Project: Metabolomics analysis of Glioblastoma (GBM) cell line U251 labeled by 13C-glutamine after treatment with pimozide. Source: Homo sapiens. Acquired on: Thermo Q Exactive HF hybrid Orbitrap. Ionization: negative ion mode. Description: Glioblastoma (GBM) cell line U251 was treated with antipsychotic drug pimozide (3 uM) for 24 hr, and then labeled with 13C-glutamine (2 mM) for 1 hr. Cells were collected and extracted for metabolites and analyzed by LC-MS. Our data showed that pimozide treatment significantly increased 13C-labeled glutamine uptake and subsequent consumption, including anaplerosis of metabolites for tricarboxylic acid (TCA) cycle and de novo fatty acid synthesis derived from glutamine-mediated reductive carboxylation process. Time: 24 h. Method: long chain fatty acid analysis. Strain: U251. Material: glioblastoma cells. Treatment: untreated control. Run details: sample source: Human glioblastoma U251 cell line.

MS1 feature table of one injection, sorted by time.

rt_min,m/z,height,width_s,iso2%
13.04,360.268,8.5e4,3,-
13.05,392.934,1.9e5,16,-
13.05,419.319,1.3e5,2,-
13.06,413.291,6.3e4,6,-
13.07,399.276,8.2e4,7,-
13.07,450.331,1.2e5,3,-
13.07,390.937,9.9e4,17,-
13.07,387.276,9.5e4,3,-
13.07,373.259,8.3e4,3,-
13.07,620.396,7.2e4,3,-
13.07,396.928,6.6e4,15,-
13.07,509.370,3.0e5,3,-
13.07,523.386,2.1e5,3,-
13.07,394.931,1.5e5,17,-
13.07,275.202,8.7e4,4,-
13.07,596.298,5.5e4,6,-
13.09,301.218,1.5e5,4,-
13.09,433.317,1.9e5,3,-
13.10,419.301,2.6e5,3,-
13.10,348.925,1.0e5,18,-
13.10,423.276,2.7e5,3,-
13.10,437.292,1.9e5,3,-
13.10,295.228,1.7e5,5,-
13.10,344.932,7.1e4,16,-
13.11,372.276,1.6e5,3,-
13.11,219.176,1.3e5,5,-
13.11,346.929,1.2e5,18,-
13.12,309.190,6.9e4,2,-
13.12,459.333,1.2e5,4,-
13.14,386.291,1.1e5,5,-
13.14,519.149,1.0e5,24,-
13.14,360.268,7.9e4,3,-
13.14,255.197,2.6e5,4,-
13.14,392.173,1.0e5,3,-
13.14,375.184,8.7e4,4,-
13.14,473.348,1.1e5,4,-
13.14,387.289,6.8e4,2,-
13.14,400.307,5.5e4,2,-
13.14,578.346,1.3e5,8,-
13.15,323.188,8.5e4,4,-
13.15,552.500,6.5e4,2,-
13.15,449.757,1.1e5,3,-
13.15,457.269,8.3e4,3,-
13.15,328.130,8.1e4,3,-
13.15,544.278,8.1e4,3,-
13.15,532.341,2.4e5,3,-
13.15,478.331,1.3e5,3,-
13.15,435.213,9.0e4,4,-
13.15,389.200,7.3e4,3,-
13.15,773.391,7.1e4,4,-
13.15,239.092,5.6e4,6,-
13.15,545.275,3.7e5,4,-
13.15,285.243,3.3e5,3,-
13.15,377.193,1.8e5,3,-
13.15,391.208,1.7e5,3,-
13.15,437.246,1.6e5,3,33
13.15,606.378,1.1e5,5,-
13.15,312.180,1.0e5,3,-
13.15,273.134,8.5e4,5,-
13.15,444.276,7.9e4,3,-
13.15,641.399,5.4e4,2,-
13.16,327.127,3.1e5,3,-
13.16,231.215,1.9e5,3,-
13.16,449.255,1.8e5,3,-
13.16,435.252,6.5e4,33,-
13.16,253.145,6.2e4,5,-
13.16,637.337,5.6e4,3,-
13.16,559.396,1.1e5,2,-
13.16,389.150,9.6e4,3,-
13.16,532.301,7.4e4,8,-
13.16,242.177,7.1e4,4,-
13.16,191.014,5.9e4,6,-
13.16,330.130,5.6e4,3,-
13.16,315.145,5.5e4,4,-
13.16,459.194,5.5e4,3,-
13.16,425.327,2.4e5,3,-
13.16,629.480,1.6e5,2,-
13.16,196.026,1.5e5,5,-
13.16,209.005,1.4e5,104,-
13.16,403.164,1.3e5,4,-
13.16,571.351,1.1e5,3,44
13.16,501.268,1.1e5,3,-
13.16,696.439,1.0e5,15,-
13.16,245.103,9.6e4,4,-
13.16,538.331,8.3e4,3,-
13.16,224.998,7.7e4,154,-
13.16,265.148,6.2e4,3,-
13.16,456.765,5.9e4,3,-
13.16,213.077,5.6e4,2,-
13.16,432.313,5.6e4,1,-
13.16,274.145,5.6e4,2,-
13.17,341.197,8.2e4,4,-
13.17,467.305,7.2e4,3,-
13.17,431.312,5.9e4,2,-
13.17,691.434,5.6e4,6,-
13.17,450.257,5.6e4,3,-
13.17,356.130,1.2e5,5,-
13.17,418.296,6.2e4,3,-
13.17,402.323,5.8e4,2,-
13.17,259.119,6.9e4,7,-
13.17,345.155,6.8e4,5,-
13.17,211.098,5.9e4,5,-
13.17,231.088,5.5e4,5,-
13.17,469.029,5.4e4,1,-
13.17,462.205,1.1e5,4,-
13.17,430.300,7.2e4,3,-
13.17,233.004,5.7e4,3,-
13.17,404.294,5.7e4,2,-
13.17,405.297,5.6e4,2,-
13.18,419.338,1.1e5,3,-
13.18,388.308,5.5e4,3,-
13.18,405.323,1.0e5,3,-
13.18,206.484,7.7e4,1,-
13.18,428.339,1.4e5,3,-
13.18,479.411,1.9e5,2,-
13.18,501.393,1.1e5,2,-
13.19,716.453,8.7e4,2,-
13.19,695.436,3.3e5,16,-
13.19,490.331,9.0e4,4,-
13.19,279.214,7.7e4,1,-
13.19,311.259,5.6e4,3,-
13.19,353.025,5.5e4,4,-
13.19,401.005,5.4e4,2,-
13.19,414.323,2.0e5,3,-
13.19,410.328,1.0e5,3,-
13.19,336.180,8.5e4,4,-
13.19,634.411,6.2e4,3,-
13.20,396.313,1.7e5,3,-
13.20,351.127,1.2e5,3,-
13.20,255.215,1.1e5,3,-
13.20,419.302,1.1e5,3,-
13.20,620.396,9.1e4,2,-
13.20,313.239,6.3e4,3,-
13.20,678.438,5.8e4,2,-
13.20,525.392,1.7e5,2,-
13.20,249.079,8.3e4,7,-
13.20,211.000,7.2e4,204,-
13.20,605.479,6.7e4,3,-
13.20,514.386,6.4e4,3,-
13.21,401.193,1.1e5,3,-
13.21,547.306,1.0e5,4,-
13.21,380.130,8.9e4,3,-
13.21,298.211,7.5e4,3,-
13.21,427.164,5.6e4,2,-
13.22,262.597,5.5e4,1,-
13.22,497.396,6.0e4,1,-
13.22,387.176,6.9e4,3,-
13.22,283.228,1.8e5,3,-
13.22,322.247,1.7e5,3,-
13.22,285.207,6.2e4,4,-
13.22,406.297,5.5e4,3,-
13.23,586.345,1.0e5,5,-
13.23,508.305,6.2e4,3,-
13.23,629.480,9.6e4,2,-
13.23,397.334,8.4e4,4,-
13.23,551.318,1.3e5,8,-
13.23,579.377,9.0e4,3,-
13.23,413.247,9.0e4,3,-
13.23,414.295,8.4e4,7,-
13.23,433.354,6.6e4,3,-
13.24,585.342,3.0e5,5,-
13.24,451.343,6.0e4,4,-
13.24,565.360,9.9e4,3,-
13.25,413.291,3.4e5,7,-
13.25,420.276,1.1e5,3,-
13.25,367.249,8.6e4,3,-
13.25,401.288,5.4e4,3,-
13.25,381.263,6.2e4,3,-
13.25,393.232,9.1e4,5,-
13.25,400.279,1.0e5,7,-
13.26,651.343,2.5e5,5,-
13.26,570.322,7.9e4,4,-
13.26,376.983,7.2e4,29,-
13.26,731.341,9.2e4,4,-
13.26,717.325,7.8e4,4,-
13.27,652.346,6.4e4,3,-
13.27,326.271,5.4e4,3,-
13.27,427.307,6.7e4,3,-
13.27,324.990,5.6e4,29,-
13.27,215.129,5.4e4,3,-
13.28,713.355,1.5e5,6,-
13.28,511.360,1.4e5,2,-
13.28,199.134,8.3e4,3,-
13.28,459.333,7.6e4,4,-
13.28,369.302,1.7e5,4,-
13.28,415.195,9.9e4,15,-
13.30,277.218,2.0e5,4,-
13.30,239.202,2.4e5,3,-
13.30,536.308,6.2e4,5,-
13.32,491.296,6.7e4,4,-
13.32,508.378,2.3e5,3,-
13.32,499.295,1.6e5,5,-
13.32,522.393,1.2e5,3,-
13.34,478.331,2.9e5,3,-
13.34,490.294,6.5e4,9,-
13.34,461.351,6.1e4,3,-
13.34,447.333,1.1e5,4,-
13.35,339.273,1.0e5,3,-
13.35,285.207,1.4e5,4,-
13.35,723.376,6.5e4,8,-
